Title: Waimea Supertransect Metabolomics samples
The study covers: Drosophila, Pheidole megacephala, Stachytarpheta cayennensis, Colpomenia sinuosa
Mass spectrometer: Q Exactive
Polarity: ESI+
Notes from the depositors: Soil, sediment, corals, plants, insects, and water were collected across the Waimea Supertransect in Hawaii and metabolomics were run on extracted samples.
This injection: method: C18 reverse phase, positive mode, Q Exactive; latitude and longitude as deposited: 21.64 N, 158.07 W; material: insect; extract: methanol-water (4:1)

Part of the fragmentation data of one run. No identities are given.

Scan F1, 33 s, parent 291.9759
strong (>30%): 90.9773 250.9494 268.9606
medium (5-30%): 177.9635 291.9775
weak (<5%): 91.9808 109.0878 176.9606 233.8725 234.8017 263.9604

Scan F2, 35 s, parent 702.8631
strong (>30%): 90.9771 158.9641 226.9514
medium (5-30%): 362.9262
weak (<5%): 294.9387 430.9137

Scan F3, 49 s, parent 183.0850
strong (>30%): 113.9641
medium (5-30%): 90.9482 124.0477 131.9744 137.0794 141.9587 159.9692 166.0583
weak (<5%): 95.0498 97.9694 120.0527 123.0444 128.9509 136.0760 137.0461 138.0502 148.0473 183.0835

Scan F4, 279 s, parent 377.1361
strong (>30%): 349.1411 377.1357
weak (<5%): 326.8698

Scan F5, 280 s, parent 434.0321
strong (>30%): 93.0701 107.0860 434.0315
medium (5-30%): 79.0548 89.0162 114.0640 115.0309 121.1017 129.0466 143.0622 155.9667 160.1591 177.0409 367.1179 393.1956

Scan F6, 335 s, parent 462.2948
strong (>30%): 405.2379
medium (5-30%): 325.2719 387.2270
weak (<5%): 88.9313 120.9667 300.1457 351.6861

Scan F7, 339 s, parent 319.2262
strong (>30%): 105.0704 189.1638 301.2158 319.2245
medium (5-30%): 79.0552 81.0708 87.0450 91.0553 93.0708 95.0866 97.0656 117.0709 119.0857 121.1021 131.0862 133.1015 147.1176 283.2077

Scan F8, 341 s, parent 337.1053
strong (>30%): 337.1053
medium (5-30%): 135.0808 310.0485
weak (<5%): 91.1076 95.0861 301.2157 310.0804

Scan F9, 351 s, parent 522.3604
strong (>30%): 184.0734
medium (5-30%): 86.0970 125.0000 236.1493 504.3686
weak (<5%): 104.1072 144.1018

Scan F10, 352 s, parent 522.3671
strong (>30%): 184.0735 236.1492
medium (5-30%): 86.0971 124.9999 504.3688
weak (<5%): 91.0547 104.1073 144.1017 435.3012

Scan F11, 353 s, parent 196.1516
strong (>30%): 91.0579 113.9640 173.1358
medium (5-30%): 75.0269 81.0705 87.0633 89.0426 93.0375 105.0735 107.0527 125.9648 126.9728 131.9517 131.9745 149.9613 155.1258 172.9781 196.1529

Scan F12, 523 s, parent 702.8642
strong (>30%): 90.9772 158.9642 226.9516
medium (5-30%): 294.9395 362.9259 430.9157
weak (<5%): 103.0527 434.3545

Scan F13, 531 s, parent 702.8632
strong (>30%): 90.9771 158.9642 226.9514
medium (5-30%): 362.9259
weak (<5%): 287.3553 294.9411 374.3152 398.4417 430.9159 510.0502

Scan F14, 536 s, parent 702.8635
strong (>30%): 90.9772 158.9641 226.9515
medium (5-30%): 362.9268 430.9129
weak (<5%): 83.9456 286.9400 294.9398 310.1361 328.8246 350.0175 351.2296 500.7677 564.3984 612.9438 643.4247

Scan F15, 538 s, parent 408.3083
strong (>30%): 81.0191 94.0268 221.1747 250.1776 266.1726
medium (5-30%): 108.0427 122.0579 136.0734 150.0895 164.1048 178.1203 192.1364 206.1157 206.1521 236.1618 248.1624
weak (<5%): 310.1218 311.3231

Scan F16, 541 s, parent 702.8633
strong (>30%): 90.9772 158.9641 226.9514
medium (5-30%): 362.9258
weak (<5%): 112.8476 154.8058 294.9390 310.1167 310.1482 334.2924 430.9151 485.5616 562.0256 644.9247 666.4937

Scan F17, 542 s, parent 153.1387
strong (>30%): 153.1387
medium (5-30%): 89.0025
weak (<5%): 79.9972 98.0077 100.0144 101.0121 112.0182 117.9599 118.9677 135.9706 140.9762

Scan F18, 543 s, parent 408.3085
strong (>30%): 81.0191 94.0268 250.1779
medium (5-30%): 91.9474 108.0424 122.0578 128.1266 136.0737 150.0894 164.1049 178.1205 192.1361 206.1524 221.1756 248.1624 266.1468 266.1727
weak (<5%): 126.0556

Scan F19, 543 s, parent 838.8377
strong (>30%): 90.9773 158.9642 226.9515
medium (5-30%): 362.9259 430.9145
weak (<5%): 76.0344 85.1159 138.9266 310.1059 599.5715

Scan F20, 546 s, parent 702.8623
strong (>30%): 90.9772 158.9641 226.9515
medium (5-30%): 362.9261
weak (<5%): 272.2781 294.9406 311.7254 430.9148 478.1203

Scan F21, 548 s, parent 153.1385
strong (>30%): 153.1387
medium (5-30%): 89.0025
weak (<5%): 79.9973 88.0046 98.0078 100.0145 101.0114 112.0185 117.9599 135.9701 140.9758

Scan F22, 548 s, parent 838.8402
strong (>30%): 90.9772 158.9643 226.9517
medium (5-30%): 362.9275 430.9132
weak (<5%): 95.9802 107.0806 294.9369 398.6918 498.8989 516.7261 722.4291 830.7417

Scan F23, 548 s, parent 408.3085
strong (>30%): 81.0192 94.0269 250.1778
medium (5-30%): 108.0427 122.0579 136.0737 150.0891 164.1047 178.1212 192.1361 206.1523 221.1758 236.1628 248.1623 266.1728
weak (<5%): 91.9461 123.9803 356.2108

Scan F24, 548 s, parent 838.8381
strong (>30%): 90.9772 158.9641 226.9515
medium (5-30%): 362.9268 430.9135
weak (<5%): 90.0467 91.9473 96.9431 664.4224

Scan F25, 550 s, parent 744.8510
strong (>30%): 200.9524
medium (5-30%): 90.9772 336.9271 404.9156
weak (<5%): 94.9976 104.9937 158.9644 194.1830 216.7559 226.9520 247.0240 472.9086

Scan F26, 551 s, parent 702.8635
strong (>30%): 90.9772 158.9640 226.9514
medium (5-30%): 362.9264
weak (<5%): 294.9401 310.1364 430.9136 478.1341 664.8698

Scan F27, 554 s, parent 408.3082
strong (>30%): 81.0192 94.0268 221.1753 250.1777
medium (5-30%): 108.0428 122.0584 136.0739 150.0888 164.1049 178.1203 192.1367 206.1528 220.1685 236.1638 266.1733
weak (<5%): 165.1118 248.1640 399.2869

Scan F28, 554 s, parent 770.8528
strong (>30%): 158.9642 226.9517
medium (5-30%): 90.9772 294.9400 362.9256 430.9121
weak (<5%): 94.0651 511.4311

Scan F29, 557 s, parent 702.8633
strong (>30%): 90.9772 158.9641 226.9514
medium (5-30%): 294.9398 362.9265 430.9122
weak (<5%): 178.0865 181.8853 310.1080 321.7318 437.0881 488.7786 532.7426

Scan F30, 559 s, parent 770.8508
strong (>30%): 90.9771 158.9642 226.9514
medium (5-30%): 362.9255 430.9144
weak (<5%): 100.0839 290.9120 294.9395 356.3424 371.7010 661.1584
